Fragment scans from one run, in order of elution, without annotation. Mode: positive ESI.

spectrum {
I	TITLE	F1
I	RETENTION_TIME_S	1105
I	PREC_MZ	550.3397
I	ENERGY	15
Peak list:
89.061, 58%
126.105, 49%
133.089, 53%
237.065, 38%
291.715, 45%
296.120, 41%
307.320, 36%
329.772, 100%
331.290, 27%
347.782, 35%
378.305, 27%
436.832, 29%
466.711, 28%
477.531, 33%
484.956, 29%
488.067, 38%
511.945, 43%
533.304, 57%
}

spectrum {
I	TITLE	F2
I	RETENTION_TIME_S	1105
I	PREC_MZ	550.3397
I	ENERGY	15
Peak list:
89.060, 89%
101.060, 27%
145.087, 44%
169.178, 22%
170.865, 34%
298.930, 29%
305.874, 49%
354.994, 32%
358.773, 31%
485.481, 71%
505.208, 65%
524.671, 60%
534.311, 100%
539.079, 49%
}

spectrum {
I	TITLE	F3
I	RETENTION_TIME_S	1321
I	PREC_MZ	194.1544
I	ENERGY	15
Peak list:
77.039, 32%
91.053, 34%
93.070, 43%
109.087, 30%
116.051, 59%
123.050, 54%
123.867, 28%
126.069, 46%
131.072, 78%
137.031, 35%
137.084, 97%
137.097, 31%
138.089, 30%
163.036, 47%
164.108, 100%
166.157, 62%
179.130, 64%
194.152, 32%
}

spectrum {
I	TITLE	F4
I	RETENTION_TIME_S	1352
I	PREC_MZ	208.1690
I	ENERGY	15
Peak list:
86.016, 7%
106.065, 7%
114.988, 7%
128.145, 5%
162.089, 10%
165.113, 10%
176.106, 22%
177.114, 27%
178.117, 11%
178.123, 69%
179.126, 10%
185.086, 7%
192.135, 65%
192.140, 59%
193.142, 61%
193.148, 49%
194.146, 14%
208.169, 100%
}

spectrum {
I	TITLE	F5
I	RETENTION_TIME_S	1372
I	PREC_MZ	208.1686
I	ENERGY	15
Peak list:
117.939, 6%
135.065, 11%
151.103, 9%
164.107, 7%
165.114, 10%
176.104, 6%
176.109, 11%
177.114, 35%
178.120, 17%
178.124, 36%
192.101, 10%
192.132, 16%
192.139, 100%
193.139, 18%
193.145, 47%
193.150, 37%
205.251, 23%
208.171, 95%
}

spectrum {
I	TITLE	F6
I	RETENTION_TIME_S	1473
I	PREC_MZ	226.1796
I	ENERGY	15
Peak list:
57.069, 53%
71.949, 63%
80.046, 47%
91.970, 100%
96.911, 68%
104.055, 66%
105.107, 32%
118.843, 74%
135.080, 42%
137.079, 43%
137.085, 96%
155.966, 100%
159.035, 66%
179.086, 79%
195.196, 79%
199.881, 55%
204.884, 47%
216.060, 70%
}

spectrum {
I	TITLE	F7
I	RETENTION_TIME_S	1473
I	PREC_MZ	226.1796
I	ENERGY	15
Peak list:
112.060, 25%
125.061, 100%
136.073, 36%
137.082, 31%
153.095, 39%
}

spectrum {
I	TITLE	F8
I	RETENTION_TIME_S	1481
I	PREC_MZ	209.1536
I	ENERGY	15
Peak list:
84.960, 42%
123.066, 100%
133.029, 42%
133.958, 33%
136.075, 50%
136.898, 75%
159.964, 79%
162.025, 42%
176.109, 41%
176.207, 60%
178.141, 33%
179.870, 81%
193.144, 98%
199.082, 69%
209.153, 33%
}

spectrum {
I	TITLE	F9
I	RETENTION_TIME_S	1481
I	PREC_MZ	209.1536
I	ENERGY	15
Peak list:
115.057, 94%
131.043, 44%
148.073, 56%
152.044, 81%
164.094, 75%
178.120, 53%
192.133, 100%
202.790, 50%
}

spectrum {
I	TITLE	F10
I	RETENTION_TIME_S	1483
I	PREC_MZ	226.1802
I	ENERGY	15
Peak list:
116.940, 59%
122.058, 84%
124.084, 66%
148.121, 50%
153.088, 50%
184.977, 100%
209.150, 47%
209.158, 66%
}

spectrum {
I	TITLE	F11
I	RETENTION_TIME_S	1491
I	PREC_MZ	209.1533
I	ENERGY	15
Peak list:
90.090, 27%
108.989, 79%
122.093, 44%
122.960, 88%
123.046, 42%
141.034, 73%
148.055, 37%
157.929, 56%
163.043, 37%
169.166, 57%
193.145, 100%
201.934, 58%
205.773, 60%
}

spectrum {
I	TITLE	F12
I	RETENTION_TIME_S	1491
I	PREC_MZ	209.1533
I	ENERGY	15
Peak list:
153.080, 46%
165.071, 36%
183.093, 38%
189.866, 100%
192.141, 49%
196.132, 49%
199.013, 36%
199.141, 49%
}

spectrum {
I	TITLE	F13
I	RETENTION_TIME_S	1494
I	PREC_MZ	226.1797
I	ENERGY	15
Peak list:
85.052, 42%
90.921, 58%
126.101, 53%
126.867, 30%
129.029, 62%
130.105, 78%
156.927, 53%
161.048, 58%
174.207, 42%
196.905, 42%
202.137, 100%
209.153, 84%
213.853, 22%
217.105, 34%
226.180, 44%
}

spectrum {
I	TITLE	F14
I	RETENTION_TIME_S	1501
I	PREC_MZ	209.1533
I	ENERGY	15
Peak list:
88.083, 41%
90.980, 83%
99.042, 76%
136.109, 51%
151.097, 88%
181.160, 100%
192.138, 66%
199.785, 37%
}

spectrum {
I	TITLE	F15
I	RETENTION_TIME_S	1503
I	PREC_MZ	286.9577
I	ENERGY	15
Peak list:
76.890, 28%
89.040, 43%
98.985, 100%
119.918, 43%
120.937, 38%
125.001, 31%
165.978, 33%
171.113, 53%
177.935, 32%
184.876, 41%
197.995, 40%
206.241, 41%
220.110, 28%
237.772, 25%
239.757, 27%
241.780, 30%
241.874, 52%
279.928, 42%
}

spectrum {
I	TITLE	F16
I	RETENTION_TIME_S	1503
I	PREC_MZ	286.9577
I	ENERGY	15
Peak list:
98.986, 100%
124.999, 41%
222.963, 19%
223.944, 17%
241.108, 58%
245.151, 58%
272.176, 33%
}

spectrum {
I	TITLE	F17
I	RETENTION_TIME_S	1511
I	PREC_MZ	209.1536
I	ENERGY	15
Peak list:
68.973, 31%
89.962, 100%
94.065, 40%
103.963, 21%
105.864, 26%
110.986, 28%
118.063, 46%
123.989, 41%
124.974, 35%
125.913, 47%
130.979, 32%
139.058, 24%
169.213, 99%
176.108, 18%
196.922, 27%
}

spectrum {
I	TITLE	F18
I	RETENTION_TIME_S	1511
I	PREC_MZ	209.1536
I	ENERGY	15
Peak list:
107.083, 31%
124.051, 100%
165.071, 98%
165.117, 73%
166.075, 58%
167.176, 78%
193.151, 64%
}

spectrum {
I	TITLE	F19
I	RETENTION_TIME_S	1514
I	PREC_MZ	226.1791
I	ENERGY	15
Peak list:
61.922, 63%
95.879, 70%
104.110, 82%
111.995, 21%
121.953, 100%
137.087, 45%
152.157, 85%
167.147, 30%
168.125, 28%
172.009, 48%
175.229, 36%
182.079, 45%
204.934, 25%
209.151, 51%
209.157, 31%
213.119, 66%
214.980, 24%
223.937, 88%
}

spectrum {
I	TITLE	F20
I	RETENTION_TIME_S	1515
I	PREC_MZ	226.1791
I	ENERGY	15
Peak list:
126.098, 100%
133.137, 41%
142.867, 33%
209.157, 80%
}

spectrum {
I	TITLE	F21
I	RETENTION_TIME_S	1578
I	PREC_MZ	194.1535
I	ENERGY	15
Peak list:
94.066, 69%
105.032, 93%
110.099, 83%
129.849, 52%
130.065, 100%
138.092, 69%
164.041, 83%
164.104, 55%
178.000, 52%
179.064, 59%
}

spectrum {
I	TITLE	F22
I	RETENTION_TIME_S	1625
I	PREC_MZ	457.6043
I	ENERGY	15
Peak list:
126.083, 53%
201.060, 30%
215.113, 45%
243.801, 30%
262.091, 35%
267.975, 40%
304.927, 56%
328.867, 100%
357.168, 45%
364.268, 28%
370.090, 25%
374.167, 25%
383.045, 43%
391.419, 29%
407.431, 27%
408.922, 33%
426.006, 27%
442.212, 39%
}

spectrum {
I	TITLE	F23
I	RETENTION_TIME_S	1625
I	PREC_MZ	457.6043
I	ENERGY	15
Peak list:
81.036, 20%
151.075, 32%
185.021, 23%
228.992, 41%
229.108, 52%
242.119, 23%
284.158, 41%
305.782, 100%
310.345, 67%
311.875, 28%
322.258, 41%
332.796, 22%
359.028, 22%
394.894, 52%
417.787, 26%
420.346, 30%
425.728, 68%
439.029, 32%
}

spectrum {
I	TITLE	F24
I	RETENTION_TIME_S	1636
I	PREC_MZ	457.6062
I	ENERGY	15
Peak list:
70.903, 48%
87.110, 52%
112.015, 54%
119.074, 42%
124.869, 42%
126.143, 49%
150.180, 53%
153.201, 46%
162.092, 100%
228.830, 53%
289.039, 53%
299.746, 47%
338.843, 45%
376.423, 77%
387.656, 68%
401.331, 67%
412.031, 42%
439.226, 50%
}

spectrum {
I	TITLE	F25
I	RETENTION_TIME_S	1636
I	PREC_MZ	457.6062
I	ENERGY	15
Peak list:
95.050, 44%
188.855, 40%
261.034, 32%
276.330, 51%
276.838, 26%
298.848, 95%
302.947, 35%
328.355, 63%
339.188, 54%
340.170, 46%
366.083, 54%
392.071, 61%
392.143, 58%
406.052, 30%
432.110, 100%
436.673, 26%
}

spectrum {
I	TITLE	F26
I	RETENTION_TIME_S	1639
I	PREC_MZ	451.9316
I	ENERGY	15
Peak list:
59.904, 61%
83.080, 38%
133.030, 45%
174.216, 56%
178.928, 36%
251.209, 35%
283.733, 40%
347.863, 100%
355.928, 71%
359.150, 51%
380.059, 68%
381.913, 63%
391.207, 53%
423.104, 35%
424.496, 61%
437.271, 37%
440.487, 49%
445.441, 41%
}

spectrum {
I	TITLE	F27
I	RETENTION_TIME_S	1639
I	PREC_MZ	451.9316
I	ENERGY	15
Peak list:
103.052, 31%
103.993, 30%
121.906, 28%
133.087, 26%
161.979, 28%
175.081, 68%
176.103, 36%
196.128, 26%
235.110, 30%
279.778, 100%
283.920, 47%
310.026, 32%
321.651, 30%
328.706, 28%
350.367, 30%
389.790, 72%
401.006, 94%
436.052, 47%
}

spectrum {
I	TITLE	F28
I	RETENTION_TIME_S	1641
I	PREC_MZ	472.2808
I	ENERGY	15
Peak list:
110.890, 100%
118.936, 63%
199.131, 44%
212.836, 45%
212.987, 53%
243.092, 51%
280.228, 61%
282.846, 52%
291.940, 71%
306.807, 48%
307.729, 68%
321.748, 60%
360.892, 64%
375.407, 85%
380.918, 45%
434.278, 51%
439.785, 48%
463.992, 64%
}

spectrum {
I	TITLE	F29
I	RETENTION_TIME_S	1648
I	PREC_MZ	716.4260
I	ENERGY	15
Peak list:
89.058, 100%
108.961, 50%
109.066, 65%
126.835, 52%
150.054, 57%
297.212, 51%
307.902, 97%
348.803, 58%
355.345, 48%
367.082, 86%
381.881, 49%
383.861, 48%
387.022, 57%
397.352, 50%
422.161, 57%
556.458, 92%
557.621, 80%
695.734, 62%
}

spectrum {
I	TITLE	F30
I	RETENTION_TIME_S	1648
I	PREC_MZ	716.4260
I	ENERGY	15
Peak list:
89.061, 68%
155.075, 32%
177.113, 42%
270.139, 31%
305.677, 65%
348.268, 35%
362.010, 38%
412.368, 39%
475.437, 32%
506.580, 75%
514.983, 41%
536.678, 38%
542.663, 36%
555.328, 60%
595.689, 29%
699.405, 72%
699.904, 100%
707.914, 53%
}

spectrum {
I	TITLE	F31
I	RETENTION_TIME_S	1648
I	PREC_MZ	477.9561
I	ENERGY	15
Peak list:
72.004, 52%
95.890, 53%
113.948, 57%
123.985, 32%
139.972, 61%
237.047, 92%
250.989, 33%
290.135, 66%
314.848, 33%
366.828, 36%
371.731, 34%
376.804, 46%
401.788, 33%
426.146, 50%
427.175, 48%
440.495, 56%
450.310, 100%
470.487, 33%
}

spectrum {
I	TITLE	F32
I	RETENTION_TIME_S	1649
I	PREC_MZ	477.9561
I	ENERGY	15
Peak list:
89.060, 100%
133.085, 59%
155.165, 31%
175.110, 29%
180.134, 29%
186.920, 32%
221.135, 22%
245.087, 24%
278.807, 37%
333.741, 29%
388.159, 43%
397.882, 31%
422.229, 34%
429.512, 31%
444.766, 37%
445.238, 32%
463.271, 62%
472.038, 31%
}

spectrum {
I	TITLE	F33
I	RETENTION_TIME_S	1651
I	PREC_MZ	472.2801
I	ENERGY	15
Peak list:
87.043, 67%
114.138, 61%
115.115, 59%
185.227, 38%
241.062, 39%
300.101, 49%
311.227, 53%
325.652, 42%
333.117, 42%
380.701, 51%
382.219, 54%
390.175, 64%
400.461, 46%
432.830, 55%
440.227, 53%
444.490, 62%
452.116, 40%
463.257, 100%
}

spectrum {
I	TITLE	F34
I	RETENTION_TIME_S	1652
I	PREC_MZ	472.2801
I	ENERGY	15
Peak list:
53.061, 97%
199.134, 32%
201.127, 100%
232.868, 62%
234.005, 27%
248.103, 27%
265.177, 25%
283.321, 72%
314.127, 40%
373.703, 77%
385.411, 25%
386.674, 97%
388.740, 32%
397.065, 57%
409.794, 45%
460.993, 25%
}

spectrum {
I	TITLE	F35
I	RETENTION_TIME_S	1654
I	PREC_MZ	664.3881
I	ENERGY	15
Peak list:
71.955, 58%
76.109, 54%
79.988, 49%
114.060, 48%
139.074, 51%
222.190, 61%
325.273, 65%
325.352, 79%
349.694, 86%
451.407, 60%
476.460, 67%
494.566, 60%
515.572, 85%
550.722, 76%
552.311, 60%
600.494, 49%
622.415, 100%
642.953, 55%
}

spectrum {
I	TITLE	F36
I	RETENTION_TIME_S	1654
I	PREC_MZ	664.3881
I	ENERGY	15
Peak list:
74.032, 36%
155.072, 53%
193.104, 73%
294.759, 67%
331.199, 41%
361.313, 46%
362.750, 68%
445.915, 35%
507.840, 41%
528.371, 39%
532.009, 35%
542.842, 42%
544.710, 56%
553.480, 58%
562.149, 100%
576.710, 47%
581.657, 37%
656.382, 72%
}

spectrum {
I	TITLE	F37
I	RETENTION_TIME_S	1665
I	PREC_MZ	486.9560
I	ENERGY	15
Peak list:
102.007, 20%
124.139, 26%
143.001, 28%
170.047, 100%
211.213, 25%
231.818, 33%
252.968, 19%
283.241, 23%
321.249, 17%
334.118, 18%
372.022, 18%
372.351, 17%
377.110, 34%
411.471, 20%
416.295, 28%
422.747, 47%
425.443, 26%
451.071, 33%
}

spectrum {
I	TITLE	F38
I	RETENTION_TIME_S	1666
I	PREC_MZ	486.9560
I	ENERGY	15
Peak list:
119.883, 34%
127.113, 44%
199.095, 55%
201.130, 35%
221.935, 35%
251.899, 53%
254.307, 61%
329.237, 37%
329.397, 39%
367.395, 53%
417.079, 84%
437.408, 26%
455.134, 100%
466.820, 47%
477.118, 32%
480.045, 32%
}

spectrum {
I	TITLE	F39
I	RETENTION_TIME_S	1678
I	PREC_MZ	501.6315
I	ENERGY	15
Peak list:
159.079, 50%
212.196, 37%
294.147, 45%
299.182, 62%
302.007, 43%
302.911, 58%
305.133, 46%
348.125, 49%
348.207, 39%
359.977, 38%
380.973, 100%
390.926, 37%
415.913, 59%
436.961, 58%
448.684, 35%
466.201, 54%
470.492, 36%
477.731, 58%
}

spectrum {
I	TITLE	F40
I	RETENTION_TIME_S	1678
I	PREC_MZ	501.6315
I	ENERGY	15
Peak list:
122.923, 50%
132.178, 52%
159.101, 63%
215.123, 100%
220.746, 48%
234.266, 56%
252.755, 77%
290.216, 54%
329.134, 48%
339.844, 71%
388.751, 98%
409.161, 52%
429.229, 52%
450.796, 52%
458.013, 69%
463.499, 44%
466.934, 52%
481.497, 48%
}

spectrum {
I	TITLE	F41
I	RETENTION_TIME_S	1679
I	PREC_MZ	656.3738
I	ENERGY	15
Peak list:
89.062, 37%
129.066, 27%
168.141, 27%
283.173, 35%
356.034, 26%
398.226, 45%
414.001, 29%
456.191, 56%
465.835, 35%
479.547, 31%
491.956, 53%
509.876, 53%
539.676, 33%
577.650, 100%
584.413, 33%
611.210, 32%
620.857, 40%
625.861, 30%
}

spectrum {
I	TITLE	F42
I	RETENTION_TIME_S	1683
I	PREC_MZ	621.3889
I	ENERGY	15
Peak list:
52.968, 64%
159.202, 54%
190.120, 61%
197.200, 54%
203.067, 56%
305.747, 52%
306.851, 62%
315.274, 85%
347.040, 91%
359.919, 60%
392.226, 100%
412.338, 52%
437.055, 61%
443.992, 69%
448.517, 64%
452.962, 73%
503.284, 76%
515.552, 70%
}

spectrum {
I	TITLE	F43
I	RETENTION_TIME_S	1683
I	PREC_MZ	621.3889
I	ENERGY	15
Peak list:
89.059, 46%
155.099, 22%
167.077, 38%
227.128, 64%
240.110, 75%
353.734, 29%
358.127, 28%
384.788, 23%
390.818, 33%
430.899, 33%
441.224, 30%
456.864, 52%
518.126, 26%
547.326, 23%
578.743, 36%
601.190, 23%
604.287, 100%
613.861, 50%
}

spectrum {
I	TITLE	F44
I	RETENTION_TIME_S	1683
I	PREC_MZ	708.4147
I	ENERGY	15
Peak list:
69.033, 35%
73.030, 56%
108.011, 69%
133.083, 34%
133.088, 40%
287.150, 34%
313.167, 55%
426.242, 42%
438.861, 38%
518.320, 45%
529.295, 45%
644.023, 100%
651.216, 38%
651.491, 36%
690.888, 55%
699.925, 47%
700.412, 35%
701.743, 50%
}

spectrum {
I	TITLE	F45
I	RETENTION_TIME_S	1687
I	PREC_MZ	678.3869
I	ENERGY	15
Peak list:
117.077, 55%
132.947, 38%
133.086, 61%
201.954, 41%
242.787, 44%
278.223, 44%
339.747, 70%
375.838, 40%
381.447, 41%
382.205, 39%
382.840, 36%
432.777, 45%
458.196, 37%
464.783, 39%
552.188, 41%
555.977, 35%
674.734, 100%
678.391, 50%
}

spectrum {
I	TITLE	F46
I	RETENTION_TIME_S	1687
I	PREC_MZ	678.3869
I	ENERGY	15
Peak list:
73.031, 62%
156.997, 100%
166.124, 56%
223.155, 58%
353.192, 71%
367.306, 67%
369.841, 74%
418.126, 64%
419.227, 70%
516.210, 56%
561.481, 100%
605.355, 69%
606.786, 70%
635.644, 53%
647.853, 55%
656.442, 52%
658.052, 95%
678.386, 86%
}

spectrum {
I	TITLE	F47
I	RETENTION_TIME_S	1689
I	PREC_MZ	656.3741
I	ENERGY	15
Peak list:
73.027, 59%
83.007, 77%
85.996, 67%
120.915, 66%
143.012, 97%
233.138, 90%
264.891, 70%
277.928, 61%
298.838, 71%
325.098, 96%
347.337, 66%
356.290, 100%
370.287, 93%
402.676, 96%
407.312, 70%
490.206, 71%
526.617, 74%
545.230, 80%
}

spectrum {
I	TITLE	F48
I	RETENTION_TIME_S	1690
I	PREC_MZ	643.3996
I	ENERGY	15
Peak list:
166.061, 42%
192.810, 42%
196.174, 43%
203.992, 76%
256.063, 51%
305.207, 100%
305.234, 42%
352.260, 55%
374.756, 42%
398.122, 58%
429.007, 78%
509.312, 96%
514.240, 65%
555.336, 42%
565.164, 44%
603.556, 48%
625.897, 73%
635.384, 57%
}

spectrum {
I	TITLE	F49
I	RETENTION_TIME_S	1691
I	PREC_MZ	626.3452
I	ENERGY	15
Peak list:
111.044, 92%
124.038, 100%
181.132, 79%
182.974, 66%
191.000, 89%
199.107, 82%
349.101, 97%
380.330, 83%
412.396, 66%
462.312, 71%
475.797, 66%
531.312, 79%
532.246, 92%
564.274, 70%
580.932, 84%
589.237, 68%
591.249, 74%
602.315, 70%
}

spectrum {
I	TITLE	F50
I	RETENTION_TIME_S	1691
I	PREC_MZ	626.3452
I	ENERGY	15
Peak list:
73.027, 57%
133.089, 100%
207.809, 38%
228.892, 46%
247.156, 34%
266.113, 36%
268.765, 41%
286.685, 38%
296.172, 55%
321.755, 38%
336.230, 35%
398.472, 85%
424.894, 45%
443.021, 65%
447.972, 49%
501.198, 76%
579.288, 34%
619.698, 39%
}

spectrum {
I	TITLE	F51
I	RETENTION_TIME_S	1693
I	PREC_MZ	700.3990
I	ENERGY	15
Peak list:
59.049, 74%
79.047, 54%
193.777, 100%
232.894, 53%
283.169, 62%
358.670, 80%
408.754, 57%
439.516, 69%
470.691, 70%
493.165, 55%
500.334, 66%
509.284, 58%
552.850, 67%
600.625, 65%
600.867, 70%
660.544, 69%
684.883, 57%
694.605, 75%
}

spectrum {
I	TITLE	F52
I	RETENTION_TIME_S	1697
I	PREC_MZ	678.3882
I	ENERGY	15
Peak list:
118.013, 38%
155.079, 37%
185.151, 37%
230.226, 100%
277.021, 38%
323.845, 41%
387.244, 49%
388.023, 34%
415.931, 66%
418.037, 52%
446.963, 34%
496.852, 34%
497.389, 62%
505.243, 55%
520.334, 34%
570.284, 44%
608.031, 41%
665.422, 35%
}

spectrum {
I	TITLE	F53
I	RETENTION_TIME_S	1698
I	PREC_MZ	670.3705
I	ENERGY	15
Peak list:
53.000, 61%
58.054, 53%
105.846, 80%
111.044, 53%
199.943, 100%
240.026, 52%
248.128, 65%
320.745, 67%
337.820, 55%
350.733, 96%
377.703, 53%
422.342, 53%
452.403, 60%
498.531, 66%
579.747, 63%
603.258, 70%
608.918, 70%
633.004, 53%
}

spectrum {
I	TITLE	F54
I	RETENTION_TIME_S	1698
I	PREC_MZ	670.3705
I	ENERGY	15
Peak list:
62.068, 36%
133.085, 100%
177.111, 55%
221.131, 33%
288.096, 35%
352.398, 40%
379.718, 56%
440.513, 30%
476.117, 33%
497.234, 45%
504.660, 33%
613.670, 44%
619.407, 32%
632.580, 44%
633.845, 43%
649.661, 52%
662.358, 50%
665.212, 37%
}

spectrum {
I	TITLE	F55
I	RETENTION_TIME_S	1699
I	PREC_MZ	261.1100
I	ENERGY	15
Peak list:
91.921, 49%
109.067, 68%
117.050, 62%
133.101, 60%
141.071, 57%
142.109, 70%
144.067, 62%
149.097, 52%
167.813, 71%
175.139, 51%
200.773, 73%
205.853, 67%
210.172, 83%
210.201, 49%
211.102, 65%
215.830, 54%
218.277, 57%
261.107, 100%
}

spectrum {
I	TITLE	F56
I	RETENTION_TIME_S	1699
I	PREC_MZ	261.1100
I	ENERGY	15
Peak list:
51.063, 55%
104.048, 51%
105.069, 51%
107.049, 37%
117.129, 49%
155.075, 61%
161.071, 88%
191.078, 71%
209.151, 56%
217.163, 100%
219.200, 93%
261.113, 56%
}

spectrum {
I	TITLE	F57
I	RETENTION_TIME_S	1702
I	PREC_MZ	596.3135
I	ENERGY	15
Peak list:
59.980, 39%
118.010, 56%
161.090, 52%
182.814, 45%
225.071, 43%
241.726, 54%
263.317, 64%
361.285, 43%
371.195, 56%
415.722, 43%
419.670, 38%
422.022, 47%
457.452, 48%
471.294, 54%
501.438, 36%
514.344, 36%
574.465, 100%
589.391, 67%
}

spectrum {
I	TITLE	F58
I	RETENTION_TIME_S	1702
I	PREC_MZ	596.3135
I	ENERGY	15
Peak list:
89.063, 34%
141.185, 33%
177.116, 44%
177.225, 49%
195.124, 42%
196.058, 39%
215.211, 46%
284.792, 66%
289.130, 70%
297.204, 35%
381.197, 52%
398.948, 43%
429.861, 41%
431.060, 91%
434.147, 34%
482.678, 100%
484.080, 46%
569.911, 80%
}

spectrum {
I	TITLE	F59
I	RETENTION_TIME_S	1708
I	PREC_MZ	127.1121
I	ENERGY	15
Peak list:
89.038, 22%
93.110, 100%
97.975, 60%
121.834, 61%
}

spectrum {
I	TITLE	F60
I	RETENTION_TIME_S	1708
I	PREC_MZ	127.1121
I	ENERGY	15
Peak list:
87.343, 100%
91.794, 42%
107.043, 85%
123.504, 34%
}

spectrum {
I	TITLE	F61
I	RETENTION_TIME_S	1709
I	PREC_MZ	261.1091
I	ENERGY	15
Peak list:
59.937, 90%
61.991, 32%
95.049, 29%
119.085, 50%
127.921, 48%
130.078, 34%
133.979, 61%
142.077, 34%
142.105, 55%
147.083, 34%
174.033, 57%
178.206, 54%
179.090, 66%
185.855, 48%
194.857, 100%
221.202, 52%
222.033, 32%
258.047, 54%
}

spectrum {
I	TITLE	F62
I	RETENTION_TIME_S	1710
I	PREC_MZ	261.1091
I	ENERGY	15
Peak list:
117.117, 93%
121.065, 52%
150.126, 74%
157.094, 100%
161.062, 39%
188.137, 74%
189.935, 91%
190.083, 55%
190.943, 69%
218.111, 35%
231.155, 35%
233.160, 28%
261.112, 50%
}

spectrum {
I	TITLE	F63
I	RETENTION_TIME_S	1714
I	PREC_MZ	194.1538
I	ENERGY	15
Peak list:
67.054, 46%
83.883, 93%
92.934, 89%
110.870, 40%
129.009, 47%
129.072, 76%
129.933, 97%
135.045, 47%
136.048, 64%
136.851, 51%
151.001, 53%
155.045, 40%
163.040, 100%
163.079, 57%
164.106, 57%
172.086, 51%
172.913, 44%
177.988, 51%
}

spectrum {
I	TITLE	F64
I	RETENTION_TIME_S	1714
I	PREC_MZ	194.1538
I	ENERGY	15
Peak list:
79.954, 28%
95.074, 37%
105.033, 38%
109.075, 57%
113.904, 86%
117.067, 28%
129.014, 26%
133.011, 35%
133.099, 62%
135.042, 66%
137.081, 100%
138.091, 37%
148.074, 45%
152.065, 74%
163.100, 23%
164.043, 43%
164.108, 30%
165.975, 58%
}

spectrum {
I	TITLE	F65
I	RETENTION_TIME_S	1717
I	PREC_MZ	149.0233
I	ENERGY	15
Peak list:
51.956, 56%
56.056, 100%
84.958, 42%
93.035, 56%
95.049, 31%
95.086, 90%
108.876, 87%
115.981, 35%
122.863, 33%
128.916, 43%
129.018, 46%
133.068, 73%
}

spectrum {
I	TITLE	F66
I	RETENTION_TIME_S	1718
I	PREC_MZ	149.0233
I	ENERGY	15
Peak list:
91.057, 17%
133.541, 100%
}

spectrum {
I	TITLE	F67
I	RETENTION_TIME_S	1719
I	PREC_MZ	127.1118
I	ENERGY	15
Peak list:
50.992, 20%
64.075, 49%
67.994, 18%
73.895, 25%
75.931, 71%
86.112, 24%
92.012, 32%
99.965, 31%
100.974, 29%
119.124, 100%
121.871, 48%
124.839, 59%
}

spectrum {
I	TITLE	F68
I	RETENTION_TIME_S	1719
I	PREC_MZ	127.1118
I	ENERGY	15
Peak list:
59.006, 100%
}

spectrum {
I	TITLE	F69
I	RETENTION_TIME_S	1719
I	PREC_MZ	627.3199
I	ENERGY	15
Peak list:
182.955, 18%
192.044, 30%
212.158, 21%
221.793, 22%
243.118, 26%
264.063, 100%
305.747, 21%
316.037, 23%
323.082, 38%
341.083, 19%
341.091, 46%
341.097, 46%
377.318, 18%
430.910, 25%
482.343, 27%
519.353, 19%
568.986, 33%
603.993, 20%
}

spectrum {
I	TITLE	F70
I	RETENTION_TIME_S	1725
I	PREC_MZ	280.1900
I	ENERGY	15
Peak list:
60.907, 36%
76.943, 39%
115.913, 64%
130.072, 47%
133.175, 44%
138.182, 45%
141.078, 39%
146.069, 36%
176.934, 36%
204.140, 63%
207.039, 35%
225.121, 37%
234.781, 100%
249.158, 33%
251.131, 33%
263.167, 44%
270.771, 52%
280.189, 58%
}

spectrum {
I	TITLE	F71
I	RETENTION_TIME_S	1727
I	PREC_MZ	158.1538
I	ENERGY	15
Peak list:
91.055, 48%
100.964, 62%
126.165, 40%
129.065, 100%
129.073, 72%
130.071, 73%
133.058, 79%
133.101, 45%
}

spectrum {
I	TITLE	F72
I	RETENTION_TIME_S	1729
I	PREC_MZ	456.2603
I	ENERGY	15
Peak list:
101.021, 44%
117.019, 100%
132.029, 49%
142.076, 90%
162.193, 43%
165.069, 53%
166.007, 57%
221.008, 57%
233.080, 62%
244.228, 43%
267.953, 46%
273.963, 60%
306.107, 50%
359.933, 94%
376.193, 49%
379.447, 48%
434.050, 51%
435.264, 51%
}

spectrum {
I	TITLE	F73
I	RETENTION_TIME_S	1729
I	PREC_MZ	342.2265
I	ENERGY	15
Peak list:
92.051, 54%
105.070, 46%
134.099, 59%
138.056, 76%
154.085, 87%
169.102, 80%
176.144, 48%
180.067, 59%
181.121, 62%
196.172, 58%
215.140, 49%
240.233, 100%
255.172, 78%
255.783, 42%
257.962, 86%
279.156, 44%
301.121, 62%
301.894, 44%
}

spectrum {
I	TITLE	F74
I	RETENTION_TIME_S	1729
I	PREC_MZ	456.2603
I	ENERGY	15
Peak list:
97.067, 77%
98.061, 97%
124.049, 45%
131.161, 47%
134.973, 48%
161.059, 47%
193.125, 75%
199.131, 75%
228.139, 50%
259.207, 57%
279.120, 50%
335.840, 45%
343.096, 52%
360.064, 52%
403.244, 65%
423.199, 67%
425.207, 78%
430.701, 100%
}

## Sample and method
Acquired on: Waters SYNAPT G2-S
